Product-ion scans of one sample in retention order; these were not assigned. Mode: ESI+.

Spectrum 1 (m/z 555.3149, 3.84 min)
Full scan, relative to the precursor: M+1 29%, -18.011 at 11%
81.072 11
83.091 11
85.104 6
90.038 6
95.088 11
98.996 11
100.888 6
109.033 6
111.117 11
137.128 6
151.156 6
155.016 100
179.233 6
220.012 6
237.247 6
239.244 22
243.042 6
299.066 6
311.270 11
312.277 6
313.284 73
317.079 22
344.747 6
393.247 28
401.297 17
418.950 11
457.706 11
537.294 11

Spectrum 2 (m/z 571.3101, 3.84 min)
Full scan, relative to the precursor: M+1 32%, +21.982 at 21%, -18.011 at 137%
100.963 3
123.119 3
137.054 3
155.012 13
179.884 3
213.110 3
219.214 3
237.236 10
251.936 3
261.047 7
290.194 3
309.176 3
311.267 100
312.257 3
313.289 7
317.071 10
335.083 3
339.289 3
340.815 3
386.249 3
390.934 7
391.237 3
392.208 3
398.094 3
398.972 3
399.295 7
450.987 7
535.266 7

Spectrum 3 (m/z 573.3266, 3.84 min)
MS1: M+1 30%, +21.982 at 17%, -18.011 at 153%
57.068 3
59.062 3
81.951 3
84.092 3
87.012 3
99.031 3
145.008 3
155.014 13
163.069 3
173.030 7
178.815 3
212.135 3
239.251 10
245.114 3
257.248 3
266.272 3
308.109 3
310.881 3
311.277 10
312.282 3
313.289 100
314.300 3
317.076 7
318.076 3
323.085 3
335.098 3
393.263 7
401.297 7

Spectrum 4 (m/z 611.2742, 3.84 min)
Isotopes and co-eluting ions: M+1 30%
79.873 8
173.135 8
184.076 8
221.097 8
222.103 8
267.004 8
296.101 8
313.289 31
355.086 23
356.088 39
372.123 8
373.038 8
393.247 8
394.250 8
401.311 8
401.967 8
403.358 8
404.815 8
415.042 8
416.061 8
430.180 8
446.097 7
446.299 7
447.136 7
459.813 8
487.813 8
490.054 8
611.281 100

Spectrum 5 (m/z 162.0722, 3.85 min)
40.022 43
40.933 43
41.040 43
41.930 43
43.060 43
43.908 43
46.006 43
52.894 50
56.049 43
58.053 43
58.952 43
60.083 43
60.911 43
61.931 43
62.051 43
85.032 50
90.033 50
97.947 43
99.029 43
102.961 43
107.063 100
116.026 50
117.042 50
119.064 50
121.061 50
134.080 100
145.037 50
156.052 50

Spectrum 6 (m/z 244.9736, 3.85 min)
55.020 5
57.987 5
58.976 5
60.071 5
69.048 5
70.068 42
72.083 5
76.089 5
80.056 5
83.052 21
84.048 5
85.030 100
86.034 75
88.057 5
95.030 5
96.048 11
98.063 16
102.038 27
102.971 72
112.052 80
112.925 21
113.055 71
114.096 16
116.076 27
142.036 58
154.935 32
172.952 11
198.965 16

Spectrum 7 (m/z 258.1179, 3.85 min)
85.028 3
98.976 73
109.044 5
112.922 3
126.068 100
147.962 3
155.035 3
183.025 3

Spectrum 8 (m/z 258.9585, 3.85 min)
85.030 20
97.080 20
98.978 100
99.980 40
100.982 40
110.051 20
112.033 20
126.073 80
127.067 80
130.034 20
140.078 20
155.068 60
156.018 17
156.175 17
156.973 20
158.912 20
160.842 17
162.850 17
164.090 17
167.092 17
168.970 17
169.874 17
174.016 20
175.127 17
182.085 17
186.116 20
187.020 20
196.972 20

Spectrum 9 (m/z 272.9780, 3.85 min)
85.029 50
98.975 100
102.987 50
105.032 50
105.959 50
124.044 50
134.065 50
136.067 50
147.961 50
152.080 100
175.141 50
176.099 50
177.083 43
180.061 43
183.053 43
184.093 43
184.990 50
186.074 43
188.032 43
192.015 43
196.956 43
198.872 43
200.980 50
204.894 43
208.075 43
208.184 43
214.961 50
265.933 50

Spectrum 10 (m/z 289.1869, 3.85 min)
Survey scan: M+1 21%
40.007 33
57.034 33
60.082 100
72.042 33
81.044 33
100.049 100
118.054 33
133.982 33
138.063 33
156.071 67
171.048 33
174.083 67
177.184 29
179.063 67
181.193 29
181.956 29
182.185 29
184.000 29
184.962 29
185.882 29
186.022 33
186.214 29
187.057 29
187.915 29
198.965 33
216.960 33
232.206 33
239.840 33

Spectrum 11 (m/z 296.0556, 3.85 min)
45.960 13
46.065 100
49.943 13
58.071 15
59.043 15
87.046 45
100.036 15
101.052 15
115.996 15
128.991 30
140.135 15
149.031 30
154.941 15
156.074 15
175.946 30
176.870 15
179.077 15
183.002 15
195.012 15
196.152 13
196.935 30
197.930 13
198.205 13
200.196 13
220.965 15
223.982 30
246.260 30
264.752 15

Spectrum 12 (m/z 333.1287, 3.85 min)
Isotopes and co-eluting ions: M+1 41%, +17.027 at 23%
94.097 100
98.982 50
113.000 50
114.000 50
116.068 100
155.922 50
156.976 50
164.991 50
170.960 50
173.085 50
183.988 50
184.952 50
193.950 50
200.978 100
202.960 50
211.043 50
211.967 50
212.874 50
213.078 100
229.064 50
245.841 50
255.291 50
256.966 50
258.808 50
260.182 50
273.052 100
315.077 50
333.133 100

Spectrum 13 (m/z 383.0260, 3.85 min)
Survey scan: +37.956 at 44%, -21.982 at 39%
73.875 25
76.056 25
87.098 25
106.862 25
159.959 25
160.167 25
163.811 25
178.951 25
182.089 25
183.091 25
184.943 25
186.103 25
186.997 25
188.939 25
192.247 25
210.028 25
211.002 25
222.024 50
222.975 50
228.998 50
234.036 25
240.986 25
250.977 100
251.965 25
281.165 25
292.992 100
300.850 25
301.018 50

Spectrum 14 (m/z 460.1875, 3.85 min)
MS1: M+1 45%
41.968 50
87.040 50
89.057 50
110.060 50
136.061 50
136.842 50
145.006 50
156.083 100
161.192 50
203.910 50
220.187 50
233.929 50
238.009 50
243.219 50
248.776 50
250.973 50
256.946 50
260.965 100
264.169 50
277.759 50
287.123 50
300.178 50
306.227 50
309.284 50
312.931 50
317.169 50
327.849 50
327.982 50

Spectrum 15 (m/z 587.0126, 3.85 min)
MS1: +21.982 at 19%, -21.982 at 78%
64.967 8
67.917 8
166.972 8
198.021 8
199.066 8
219.916 8
238.271 8
243.110 8
259.806 8
262.889 17
300.753 8
359.866 8
394.937 8
405.353 8
406.941 8
427.287 8
429.000 8
436.957 25
447.032 8
460.319 8
466.959 100
471.571 8
474.961 8
484.971 8
511.844 8
526.981 17
569.189 8
574.681 8

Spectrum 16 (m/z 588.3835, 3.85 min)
101.085 7
126.022 7
155.011 7
200.895 7
216.114 7
224.832 7
237.236 14
246.061 7
297.089 7
310.256 7
311.265 100
327.264 7
335.090 14
344.066 7
399.292 14
430.392 7
434.124 7
442.938 7
464.871 7
466.946 14
467.973 7
468.965 7
474.061 14
490.262 7
493.469 7
526.987 14
535.279 21
553.321 14

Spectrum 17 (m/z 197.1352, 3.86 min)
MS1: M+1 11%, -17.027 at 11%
55.056 5
56.966 5
70.068 5
79.056 5
82.066 49
83.078 5
84.014 5
111.988 5
125.005 5
142.956 8
151.126 100
152.935 5
197.132 19

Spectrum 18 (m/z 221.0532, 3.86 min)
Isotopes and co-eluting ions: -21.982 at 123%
50.948 50
57.031 50
58.022 50
62.980 100
72.045 50
76.018 50
98.981 100
99.976 50
102.970 50
103.959 100
112.930 100
126.975 50
130.068 50
131.073 50
131.935 100
135.001 50
137.084 50
141.048 50
144.942 50
149.022 100
155.135 50
158.093 50
175.069 50
186.093 50
186.897 50
187.103 50
189.102 50
193.176 50

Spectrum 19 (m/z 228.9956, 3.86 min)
44.051 17
56.966 8
69.069 17
70.066 100
71.053 8
74.990 8
84.042 8
86.098 82
97.989 8
98.975 17
99.130 8
100.994 17
114.056 8
115.970 8
116.074 53
118.094 8
126.948 8
128.956 8
130.166 8
138.960 25
146.925 42
148.969 8
157.105 8
169.103 8
176.862 8
183.097 25
186.003 8
188.011 8

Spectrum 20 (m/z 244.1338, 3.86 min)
83.050 9
85.030 100
101.062 5
112.052 37

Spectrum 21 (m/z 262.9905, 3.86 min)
46.985 8
60.081 25
70.067 25
77.040 8
85.030 100
97.065 8
98.981 8
101.068 16
101.950 8
104.996 33
111.004 8
112.058 25
115.018 8
120.081 16
124.025 8
130.036 8
136.046 8
140.895 8
146.085 8
149.086 16
171.210 8
192.047 8
197.819 8
200.113 8
203.082 8
207.121 8
212.895 8
232.090 16

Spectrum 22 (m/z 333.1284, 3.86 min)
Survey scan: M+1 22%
72.083 33
98.988 67
105.001 33
138.966 33
160.963 33
173.081 67
180.975 33
183.002 33
184.946 67
207.943 29
208.954 29
209.889 29
210.093 29
211.916 33
213.006 33
214.061 29
214.959 29
218.979 29
219.959 29
220.253 29
220.969 29
224.230 29
256.966 33
262.033 33
273.036 67
291.687 33
311.932 33
333.133 100

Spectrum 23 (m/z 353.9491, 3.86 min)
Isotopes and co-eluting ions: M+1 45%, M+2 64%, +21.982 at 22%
59.062 100
60.057 20
110.072 20
120.959 20
130.073 40
138.960 20
150.057 20
175.922 20
192.115 20
196.005 20
198.987 20
199.989 20
213.835 20
220.053 20
221.971 20
225.921 20
236.070 17
237.992 20
238.988 17
249.108 20
265.997 20
272.022 20
285.915 80
293.989 40
312.913 20
313.913 20
340.932 60
341.924 40

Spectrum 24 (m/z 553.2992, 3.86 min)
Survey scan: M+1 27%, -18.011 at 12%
54.992 25
63.891 25
73.901 25
97.106 25
113.969 25
121.106 50
149.139 25
155.018 75
176.917 25
203.974 25
237.227 75
293.970 25
302.860 25
311.272 100
313.187 25
317.086 25
336.914 25
344.210 25
361.729 25
385.725 25
399.286 25
403.055 25
405.927 25
407.236 25
431.008 25
432.439 25
432.985 25
535.298 75

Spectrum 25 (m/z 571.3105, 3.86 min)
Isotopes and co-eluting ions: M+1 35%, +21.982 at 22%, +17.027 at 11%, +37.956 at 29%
55.055 10
57.040 10
71.952 10
84.030 10
95.088 20
122.138 10
125.132 10
155.012 20
167.163 10
170.011 10
219.222 20
237.233 20
261.058 10
311.272 100
312.277 20
317.089 10
326.187 10
328.035 10
335.093 10
336.958 10
356.902 10
364.839 10
391.240 10
412.138 10
420.978 20
433.251 10
450.990 20
520.314 20

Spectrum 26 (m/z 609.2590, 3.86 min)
68.050 20
177.150 20
225.241 20
256.001 20
261.289 20
263.126 20
303.046 20
311.265 40
321.060 20
322.719 20
369.839 20
394.825 20
414.827 20
429.189 60
438.957 20
442.137 20
456.888 20
459.024 20
461.291 20
466.309 20
472.407 20
473.398 20
487.931 20
488.968 40
490.433 20
508.822 20
548.973 40
609.257 100

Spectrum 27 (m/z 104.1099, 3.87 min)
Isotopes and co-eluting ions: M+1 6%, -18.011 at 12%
41.042 17
43.901 20
44.051 40
45.035 40
47.970 17
49.000 17
51.062 17
53.004 17
56.050 17
58.069 80
59.075 20
60.084 100
64.991 17
65.939 17
69.979 17
75.074 17
76.011 17
77.078 17
77.901 17
84.093 17
84.937 17
85.892 17
86.902 17
89.050 17
90.871 17
95.908 20
96.869 20
104.108 20

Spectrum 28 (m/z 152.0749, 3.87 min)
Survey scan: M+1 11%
41.041 4
42.034 4
43.030 5
52.039 5
53.040 5
54.016 5
55.055 4
55.955 4
58.067 4
59.039 5
64.040 5
65.038 5
68.927 4
79.060 5
80.054 10
92.051 14
96.081 10
106.067 40
107.076 100
108.080 10
109.070 5
110.039 19
111.093 5
129.935 5
134.065 27
135.036 24
146.052 5
152.076 40

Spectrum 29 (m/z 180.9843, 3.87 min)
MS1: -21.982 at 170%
54.986 8
71.952 3
98.978 100

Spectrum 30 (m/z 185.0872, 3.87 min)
54.985 7
56.966 7
58.978 4
71.956 6
75.945 4
83.998 10
98.979 100
102.973 37
112.006 4

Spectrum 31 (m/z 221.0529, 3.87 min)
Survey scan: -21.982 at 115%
59.030 33
76.026 67
79.056 33
82.996 33
95.063 33
100.976 33
102.970 100
107.128 33
119.124 33
121.078 33
131.071 33
133.024 33
137.837 33
138.025 33
140.077 29
141.053 33
141.852 29
142.903 29
144.097 29
145.086 29
148.019 29
149.137 29
154.914 33
158.079 100
162.092 33
186.070 33
189.088 33
204.125 33

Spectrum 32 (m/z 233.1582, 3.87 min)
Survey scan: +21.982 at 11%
46.068 7
56.051 13
58.066 13
70.069 7
74.063 100
79.908 7
84.043 7
86.098 36
95.000 7
98.978 13
116.130 7
120.845 7
123.060 7
127.024 13
129.932 7
132.108 7
144.840 6
146.035 7
148.005 6
148.841 7
152.192 6
168.871 7
173.039 7
187.153 7
190.116 7
223.841 7
226.060 7
229.777 7

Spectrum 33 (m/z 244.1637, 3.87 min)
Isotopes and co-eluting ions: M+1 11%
83.051 6
85.030 100
112.053 35

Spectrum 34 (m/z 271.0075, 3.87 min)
42.037 9
56.965 26
98.976 30
100.994 68
118.986 4
122.059 4
123.061 4
124.080 4
128.990 100
132.862 4
134.063 55
137.067 4
138.961 4
139.959 4
140.075 9
142.025 4
150.057 18
152.073 79
153.085 9
163.094 9
170.020 9
175.093 13
176.102 18
180.975 9
194.109 9
198.977 22
219.083 22
220.089 9

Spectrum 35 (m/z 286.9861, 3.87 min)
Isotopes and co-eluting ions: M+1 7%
45.043 6
51.958 6
98.983 13
100.994 13
106.984 6
112.924 6
124.067 6
128.994 13
134.021 6
140.078 6
150.067 6
152.062 6
154.937 100
155.901 6
165.812 6
172.948 19
182.975 6
183.089 6
185.113 6
194.806 6
196.950 55
198.967 71
214.965 92
216.962 6
226.231 6
226.961 6
232.980 6
244.956 6

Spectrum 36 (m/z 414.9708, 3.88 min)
53.942 12
147.146 12
180.788 12
198.910 12
214.961 37
236.950 25
252.983 12
254.965 12
256.971 100
270.915 25
282.966 12
284.932 12
286.990 12
288.941 12
295.009 12
301.357 11
304.018 11
304.255 11
304.731 11
304.898 11
306.886 11
307.283 11
308.970 25
313.975 12
325.010 12
328.371 12
398.666 12
412.837 12

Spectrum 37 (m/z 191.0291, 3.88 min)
42.036 80
43.054 20
44.051 20
46.994 20
53.039 20
56.049 80
57.056 20
58.065 40
59.064 20
61.011 100
74.058 20
74.992 20
85.036 20
86.068 20
87.034 40
97.081 20
98.983 40
100.025 20
104.058 60
118.072 20
121.957 20
124.028 20
124.928 20
127.951 20
132.045 17
133.034 60
137.046 40
148.115 40

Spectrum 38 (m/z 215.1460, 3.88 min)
56.967 12
59.058 12
60.957 24
74.932 12
83.063 12
88.017 12
98.981 64
100.045 12
104.986 36
112.924 59
114.955 12
116.055 12
121.940 12
127.093 12
132.975 12
139.153 10
139.914 10
140.018 10
140.893 10
141.138 10
141.912 12
142.821 10
142.959 12
143.065 10
154.937 100
160.885 12
172.952 12
205.166 12

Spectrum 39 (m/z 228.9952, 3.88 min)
40.963 14
43.012 14
51.898 14
56.965 14
66.929 14
70.067 71
74.929 14
83.889 14
84.083 29
86.099 100
92.011 14
95.049 14
98.067 14
98.979 29
106.907 14
112.927 14
114.932 14
115.965 14
116.074 90
120.089 14
123.092 14
124.069 14
126.971 14
128.988 14
138.971 14
142.081 14
146.923 57
183.097 43

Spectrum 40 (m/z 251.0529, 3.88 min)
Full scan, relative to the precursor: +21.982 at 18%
40.952 5
56.051 11
56.971 5
59.052 11
61.012 16
72.086 5
82.984 5
95.037 5
96.047 5
98.979 100
102.973 5
104.054 11
107.036 5
113.003 11
116.074 11
116.989 5
122.081 5
128.993 11
131.002 21
137.072 5
138.056 5
143.001 5
150.967 5
155.005 5
164.118 5
191.033 11
196.972 21
223.982 49

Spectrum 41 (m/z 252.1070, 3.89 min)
56.967 32
83.049 4
88.948 4
98.976 11
99.980 4
100.994 82
104.058 4
109.067 7
110.101 4
110.980 4
112.083 4
123.085 4
128.988 100
129.994 4
130.981 4
133.077 4
134.065 4
136.043 4
137.066 4
138.096 7
146.013 4
155.121 11
163.126 7
166.125 7
177.978 7
178.111 7
196.070 11
206.103 7

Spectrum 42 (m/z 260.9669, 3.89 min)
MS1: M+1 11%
55.056 25
56.971 25
72.083 25
77.019 25
84.044 50
86.979 25
98.981 100
99.979 75
100.994 75
101.975 25
102.970 25
110.977 25
128.990 75
134.938 25
136.916 25
140.023 25
141.043 75
156.955 50
158.049 25
158.933 25
168.172 21
168.833 21
181.085 25
203.116 25
223.252 25
235.151 25
247.098 25
252.183 50

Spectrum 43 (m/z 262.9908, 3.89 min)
70.067 50
75.110 50
85.020 25
86.995 50
98.975 25
101.950 25
104.995 25
112.070 25
115.027 25
120.084 50
136.064 25
141.040 50
143.004 25
144.077 25
163.207 25
166.950 21
169.969 21
171.916 21
178.085 21
179.026 21
184.005 25
190.919 25
199.098 25
218.168 25
222.076 50
232.082 100
233.089 25
245.097 25

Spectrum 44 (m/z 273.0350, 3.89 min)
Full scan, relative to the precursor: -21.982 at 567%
42.072 50
51.080 43
51.922 43
55.942 43
77.931 100
98.978 100
117.068 100
117.908 50
120.955 50
130.983 50
138.981 50
149.072 50
152.076 50
154.937 100
164.135 50
166.943 50
168.039 50
175.091 50
177.976 43
178.785 43
182.970 50
190.893 50
200.947 50
214.006 50
226.022 50
230.854 50
263.108 100
268.025 50

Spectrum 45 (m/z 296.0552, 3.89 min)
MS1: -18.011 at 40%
46.066 100
58.062 18
59.060 18
59.942 18
87.046 35
98.975 35
117.074 18
129.041 18
135.004 18
136.039 18
141.055 18
149.028 53
150.967 18
180.058 18
183.010 18
185.040 15
185.855 15
187.091 15
191.031 15
193.043 15
193.852 15
195.022 15
208.956 18
223.990 18
235.936 18
239.999 18
250.997 18
278.185 18

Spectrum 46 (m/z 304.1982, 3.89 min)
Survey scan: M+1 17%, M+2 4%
44.050 9
47.976 5
56.050 9
56.965 5
69.073 9
74.064 26
77.067 5
85.034 5
86.098 100
90.060 9
95.085 5
101.071 5
105.070 5
111.118 9
113.069 9
116.076 5
127.088 5
142.125 14
152.114 9
154.055 5
155.075 5
158.045 5
162.099 5
168.029 5
169.145 5
173.100 9
187.151 19
191.107 24

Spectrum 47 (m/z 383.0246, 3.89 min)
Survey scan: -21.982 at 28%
74.062 33
81.017 33
86.098 67
97.105 33
102.980 33
137.087 33
143.006 33
148.168 33
160.956 33
210.984 33
214.955 67
217.990 33
222.971 33
228.983 33
238.002 67
238.973 33
250.980 100
257.972 33
259.007 33
292.997 33
300.999 67
301.902 33
310.900 33
323.002 100
341.971 33
342.949 33
350.959 33
364.233 33

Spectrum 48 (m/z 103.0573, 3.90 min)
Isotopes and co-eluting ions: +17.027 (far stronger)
50.020 4
51.026 20
53.040 7
77.042 100
103.058 16

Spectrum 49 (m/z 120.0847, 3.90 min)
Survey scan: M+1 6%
51.023 6
53.039 9
65.038 3
77.041 100
91.057 35
93.072 4
102.049 5
103.057 90
105.048 5
118.069 4
120.083 9

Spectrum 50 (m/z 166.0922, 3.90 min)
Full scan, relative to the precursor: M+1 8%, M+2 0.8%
77.041 5
79.056 4
93.072 5
103.057 43
120.085 100

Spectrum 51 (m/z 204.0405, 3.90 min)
67.982 3
77.042 4
93.075 3
103.057 32
120.085 100

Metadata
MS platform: ABI Sciex 6600 TripleTOF
Study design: Untargeted metabolomics of MCF-7 breast cancer cells comparing control cells with YEATS4 knockdown cells. The study tests how this histone crotonylation reader affects fatty acid metabolism. Pooled QC samples were also run.
Run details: run type: pooled QC; chromatography: Reversed phase; ACQUITY UPLC BEH Amide (100 x 2.1mm,1.7um); sample source: MCF-7 cell; treatment: quality control
Dataset: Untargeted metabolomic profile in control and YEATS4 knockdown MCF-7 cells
